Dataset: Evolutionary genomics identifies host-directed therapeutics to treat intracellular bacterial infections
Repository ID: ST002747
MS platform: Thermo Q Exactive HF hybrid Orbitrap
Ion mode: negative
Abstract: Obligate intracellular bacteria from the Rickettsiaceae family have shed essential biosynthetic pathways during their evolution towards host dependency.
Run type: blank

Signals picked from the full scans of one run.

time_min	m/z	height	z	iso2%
1.05	165.9060	9.4e4	-	-
1.05	186.9059	8.3e4	-	-
1.05	197.0203	7.8e4	-	-
1.05	148.0517	6.7e4	-	-
1.05	123.0564	6.2e4	-	-
1.05	391.0770	5.5e4	-	-
1.05	186.9338	5.1e4	-	-
1.05	163.8822	5.0e4	-	-
1.05	140.9860	2.6e5	-	-
1.05	349.8673	2.1e5	-	-
1.05	362.8756	1.7e5	1	-
1.05	266.1036	1.6e5	-	-
1.05	229.9372	1.5e5	-	-
1.05	297.2436	1.5e5	-	-
1.05	100.9050	1.3e5	-	-
1.05	241.1446	1.1e5	-	-
1.05	248.9220	1.0e5	-	-
1.05	387.0266	7.7e4	-	-
1.05	297.1708	7.4e4	-	-
1.05	151.0400	6.5e4	-	-
1.05	157.1234	6.4e4	-	-
1.05	268.0684	6.0e4	-	-
1.05	218.9635	5.7e4	-	-
1.06	135.9710	2.8e5	-	-
1.06	136.0516	2.7e5	-	-
1.06	295.1750	2.4e5	-	-
1.06	439.1090	1.6e5	-	-
1.06	183.0044	1.6e5	-	-
1.06	188.0289	1.2e5	-	-
1.06	68.0142	1.1e5	-	-
1.06	267.1604	5.2e4	-	-
1.06	285.1344	5.0e4	-	-
1.06	118.0298	4.8e4	-	-
1.07	109.0407	5.4e5	-	-
1.07	122.0359	4.8e5	-	-
1.07	253.1446	4.3e5	-	-
1.07	199.1340	3.3e5	1	-
1.07	228.0701	2.8e5	-	-
1.07	95.0251	2.6e5	-	-
1.07	227.1290	2.3e5	-	-
